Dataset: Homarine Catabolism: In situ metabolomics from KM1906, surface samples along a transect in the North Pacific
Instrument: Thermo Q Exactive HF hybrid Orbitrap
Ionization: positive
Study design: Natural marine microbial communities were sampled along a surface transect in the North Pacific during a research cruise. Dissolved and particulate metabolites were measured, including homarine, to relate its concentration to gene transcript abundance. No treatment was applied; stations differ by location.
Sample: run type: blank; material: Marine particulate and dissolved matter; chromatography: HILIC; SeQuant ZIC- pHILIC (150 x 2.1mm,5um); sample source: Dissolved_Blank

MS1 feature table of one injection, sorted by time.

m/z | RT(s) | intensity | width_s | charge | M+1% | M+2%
422.869 | 51 | 1.6e4 | 19 | - | - | -
193.134 | 53 | 2.2e4 | 50 | - | - | -
164.107 | 53 | 1.5e4 | 22 | - | - | -
234.185 | 54 | 2.9e4 | 82 | - | - | -
399.891 | 54 | 2.0e4 | 54 | - | - | -
154.123 | 54 | 1.9e4 | 35 | - | - | -
251.223 | 54 | 1.8e4 | 59 | - | - | -
146.980 | 55 | 5.4e4 | 90 | - | - | -
227.368 | 55 | 2.0e4 | 18 | - | - | -
278.211 | 55 | 1.7e4 | 20 | - | - | -
240.170 | 55 | 1.5e4 | 7 | - | - | -
171.102 | 56 | 1.9e4 | 32 | - | - | -
319.055 | 56 | 1.7e4 | 54 | - | - | -
230.916 | 56 | 1.5e4 | 7 | - | - | -
334.310 | 57 | 1.7e4 | 57 | - | - | -
65.027 | 58 | 1.6e4 | 8 | - | - | -
80.948 | 59 | 1.5e4 | 9 | - | - | -
105.045 | 59 | 3.4e4 | 42 | - | - | -
249.185 | 59 | 1.6e4 | 26 | - | - | -
340.348 | 59 | 1.5e4 | 32 | - | - | -
318.028 | 60 | 3.4e4 | 36 | - | - | -
131.162 | 60 | 1.9e4 | 39 | - | - | -
482.405 | 60 | 1.6e4 | 22 | - | - | -
262.238 | 61 | 1.8e4 | 26 | - | - | -
209.153 | 61 | 1.6e4 | 13 | - | - | -
71.050 | 63 | 2.0e4 | 7 | - | - | -
227.361 | 64 | 1.6e4 | 15 | - | - | -
97.992 | 64 | 1.6e4 | 39 | - | - | -
164.107 | 64 | 1.5e4 | 29 | - | - | -
126.066 | 66 | 1.7e4 | 19 | - | - | -
93.041 | 68 | 5.5e4 | 133 | - | - | -
355.368 | 68 | 2.1e4 | 64 | - | - | -
199.144 | 69 | 1.6e4 | 23 | - | - | -
160.023 | 69 | 1.6e4 | 17 | - | - | -
133.064 | 71 | 1.7e4 | 10 | - | - | -
493.327 | 72 | 2.1e4 | 49 | - | - | -
216.159 | 72 | 1.5e4 | 11 | - | - | -
243.055 | 73 | 3.2e4 | 77 | - | - | -
116.053 | 73 | 2.1e4 | 45 | - | - | -
478.865 | 73 | 2.1e4 | 21 | - | - | -
278.903 | 73 | 1.8e4 | 27 | - | - | -
196.080 | 73 | 1.6e4 | 30 | - | - | -
497.969 | 73 | 1.6e4 | 33 | - | - | -
172.097 | 73 | 1.6e4 | 31 | - | - | -
216.067 | 74 | 1.6e4 | 35 | - | - | -
117.066 | 75 | 1.7e4 | 24 | - | - | -
99.100 | 75 | 1.5e4 | 13 | - | - | -
302.305 | 77 | 2.0e4 | 57 | - | - | -
381.384 | 77 | 1.7e4 | 22 | - | - | -
208.170 | 78 | 2.2e4 | 23 | - | - | -
401.887 | 78 | 1.8e4 | 45 | - | - | -
399.394 | 78 | 1.6e4 | 24 | - | - | -
399.109 | 79 | 2.2e4 | 71 | - | - | -
322.910 | 80 | 1.7e4 | 38 | - | - | -
227.352 | 81 | 1.9e4 | 18 | - | - | -
456.883 | 81 | 1.5e4 | 9 | - | - | -
474.894 | 82 | 2.9e4 | 39 | - | - | -
126.074 | 82 | 1.7e4 | 73 | - | - | -
200.968 | 82 | 1.6e4 | 9 | - | - | -
340.348 | 82 | 1.5e4 | 10 | - | - | -
709.515 | 83 | 1.9e4 | 53 | - | - | -
533.280 | 83 | 1.6e4 | 7 | - | - | -
193.095 | 84 | 1.7e4 | 40 | - | - | -
153.077 | 84 | 1.6e4 | 25 | - | - | -
154.134 | 84 | 1.5e4 | 12 | - | - | -
195.123 | 85 | 2.4e4 | 27 | - | - | -
703.214 | 85 | 2.4e4 | 6 | - | - | -
275.175 | 85 | 1.5e4 | 10 | - | - | -
335.011 | 86 | 6.9e4 | 6 | - | - | -
480.157 | 86 | 4.2e4 | 8 | - | - | -
702.213 | 86 | 3.1e4 | 6 | - | - | -
371.101 | 86 | 2.4e4 | 5 | - | - | -
776.233 | 86 | 2.4e4 | 5 | - | - | -
537.166 | 86 | 2.1e4 | 13 | - | - | -
391.073 | 86 | 2.1e4 | 5 | - | - | -
416.373 | 86 | 2.0e4 | 56 | - | - | -
554.176 | 87 | 5.7e4 | 7 | 1 | 43 | 33
472.436 | 87 | 5.6e4 | 7 | 1 | 26 | -
444.405 | 87 | 5.2e4 | 7 | - | - | -
628.195 | 87 | 4.9e4 | 6 | 1 | 53 | 35
389.112 | 87 | 3.7e4 | 8 | 1 | 31 | -
536.165 | 87 | 3.3e4 | 48 | - | - | -
419.315 | 87 | 3.1e4 | 8 | - | - | -
437.345 | 87 | 2.9e4 | 12 | - | - | -
463.130 | 87 | 2.5e4 | 7 | - | - | -
297.082 | 87 | 2.0e4 | 7 | - | - | -
427.378 | 87 | 1.9e4 | 6 | - | - | -
227.212 | 87 | 1.6e4 | 24 | - | - | -
464.374 | 88 | 3.8e4 | 9 | - | - | -
684.203 | 88 | 3.2e4 | 6 | 1 | 58 | 54
158.097 | 88 | 2.5e4 | 19 | - | - | -
264.159 | 88 | 1.8e4 | 12 | - | - | -
348.202 | 88 | 1.6e4 | 6 | - | - | -
610.184 | 89 | 3.6e4 | 7 | 1 | 53 | -
256.263 | 89 | 3.2e4 | 79 | - | - | -
447.347 | 89 | 1.7e4 | 29 | - | - | -
166.050 | 89 | 1.5e4 | 41 | - | - | -
251.985 | 89 | 1.5e4 | 5 | - | - | -
358.201 | 90 | 7.9e4 | 13 | - | - | -
354.051 | 90 | 3.6e4 | 66 | - | - | -
319.139 | 90 | 3.0e4 | 8 | - | - | -
223.063 | 90 | 2.8e4 | 8 | - | - | -
312.040 | 90 | 2.4e4 | 21 | - | - | -
680.480 | 90 | 2.3e4 | 65 | - | - | -
133.064 | 90 | 1.5e4 | 16 | - | - | -
307.096 | 90 | 1.5e4 | 8 | - | - | -
364.197 | 91 | 3.0e4 | 8 | - | - | -
473.265 | 91 | 2.7e4 | 7 | - | - | -
73.040 | 91 | 1.7e4 | 9 | - | - | -
246.243 | 92 | 1.5e4 | 14 | - | - | -
246.149 | 93 | 4.6e4 | 10 | - | - | -
424.263 | 93 | 4.2e4 | 126 | - | - | -
241.068 | 93 | 3.5e4 | 5 | - | - | -
228.105 | 93 | 2.9e4 | 10 | - | - | -
268.154 | 93 | 2.5e4 | 9 | - | - | -
360.180 | 93 | 2.2e4 | 17 | - | - | -
225.185 | 93 | 2.0e4 | 5 | - | - | -
314.232 | 94 | 8.4e4 | 14 | - | - | -
294.952 | 94 | 6.0e4 | 76 | - | - | -
292.223 | 94 | 5.1e4 | 9 | - | - | -
312.217 | 94 | 4.0e4 | 17 | - | - | -
356.243 | 94 | 3.9e4 | 9 | - | - | -
283.133 | 94 | 3.7e4 | 6 | - | - | -
328.191 | 94 | 3.6e4 | 9 | - | - | -
282.170 | 94 | 3.1e4 | 6 | - | - | -
335.978 | 94 | 3.1e4 | 14 | - | - | -
353.936 | 94 | 2.7e4 | 85 | - | - | -
277.128 | 94 | 2.7e4 | 9 | - | - | -
283.165 | 94 | 2.0e4 | 5 | - | - | -
330.227 | 94 | 1.9e4 | 6 | - | - | -
250.128 | 94 | 1.9e4 | 5 | - | - | -
227.200 | 94 | 1.9e4 | 30 | - | - | -
250.165 | 95 | 6.7e4 | 10 | - | - | -
258.206 | 95 | 5.7e4 | 23 | - | - | -
311.185 | 95 | 5.0e4 | 8 | - | - | -
205.143 | 95 | 5.0e4 | 10 | - | - | -
288.181 | 95 | 4.6e4 | 19 | - | - | -
222.170 | 95 | 4.5e4 | 10 | - | - | -
227.102 | 95 | 3.9e4 | 7 | - | - | -
167.143 | 95 | 3.6e4 | 17 | - | - | -
254.139 | 95 | 2.9e4 | 10 | - | - | -
189.148 | 95 | 2.9e4 | 14 | - | - | -
328.223 | 95 | 2.8e4 | 7 | - | - | -
308.207 | 95 | 2.4e4 | 9 | - | - | -
291.156 | 95 | 2.3e4 | 5 | - | - | -
294.155 | 95 | 2.1e4 | 6 | - | - | -
171.138 | 96 | 8.1e4 | 11 | - | - | -
185.154 | 96 | 7.2e4 | 16 | - | - | -
202.180 | 96 | 4.0e4 | 17 | - | - | -
267.195 | 96 | 3.6e4 | 11 | - | - | -
233.175 | 96 | 2.9e4 | 12 | - | - | -
98.060 | 96 | 2.1e4 | 62 | - | - | -
213.148 | 97 | 7.0e4 | 24 | - | - | -
293.196 | 97 | 5.3e4 | 9 | - | - | -
153.127 | 97 | 4.8e4 | 26 | - | - | -
270.206 | 97 | 2.7e4 | 9 | - | - | -
199.133 | 98 | 8.4e4 | 11 | - | - | -
288.253 | 98 | 7.9e4 | 13 | - | - | -
261.143 | 98 | 7.8e4 | 12 | - | - | -
316.212 | 98 | 7.4e4 | 17 | - | - | -
87.045 | 98 | 6.2e4 | 21 | - | - | -
284.222 | 98 | 5.4e4 | 15 | - | - | -
223.169 | 98 | 4.6e4 | 20 | - | - | -
324.238 | 98 | 2.7e4 | 8 | - | - | -
197.154 | 99 | 8.1e4 | 14 | - | - | -
157.122 | 99 | 8.0e4 | 9 | - | - | -
249.170 | 99 | 7.8e4 | 10 | - | - | -
221.154 | 99 | 7.3e4 | 17 | - | - | -
261.121 | 99 | 6.4e4 | 21 | - | - | -
313.996 | 99 | 5.6e4 | 12 | - | - | -
310.222 | 99 | 5.1e4 | 15 | - | - | -
256.191 | 99 | 4.2e4 | 16 | - | - | -
391.961 | 99 | 3.9e4 | 8 | - | - | -
316.188 | 99 | 3.8e4 | 13 | - | - | -
179.143 | 99 | 3.2e4 | 15 | - | - | -
246.133 | 99 | 3.0e4 | 7 | - | - | -
322.186 | 99 | 2.9e4 | 12 | - | - | -
93.045 | 99 | 2.8e4 | 9 | - | - | -
161.132 | 99 | 2.7e4 | 9 | - | - | -
177.148 | 100 | 8.6e4 | 7 | - | - | -
309.227 | 100 | 7.4e4 | 9 | - | - | -
217.089 | 100 | 6.4e4 | 16 | - | - | -
216.095 | 100 | 6.3e4 | 13 | - | - | -
272.143 | 100 | 5.8e4 | 12 | - | - | -
77.039 | 100 | 5.6e4 | 17 | - | - | -
192.123 | 100 | 5.3e4 | 7 | - | - | -
211.169 | 100 | 4.8e4 | 10 | - | - | -
140.011 | 100 | 4.2e4 | 9 | - | - | -
213.112 | 100 | 3.8e4 | 18 | - | - | -
135.081 | 100 | 3.6e4 | 28 | - | - | -
186.185 | 100 | 3.2e4 | 15 | - | - | -
204.123 | 100 | 3.2e4 | 5 | - | - | -
238.180 | 100 | 3.1e4 | 22 | - | - | -
237.185 | 100 | 2.8e4 | 12 | - | - | -
253.143 | 100 | 2.7e4 | 6 | - | - | -
151.148 | 100 | 2.5e4 | 7 | - | - | -
172.170 | 101 | 8.9e4 | 13 | - | - | -
165.091 | 101 | 8.4e4 | 18 | - | - | -
266.196 | 101 | 7.7e4 | 9 | - | - | -
240.180 | 101 | 7.2e4 | 7 | - | - | -
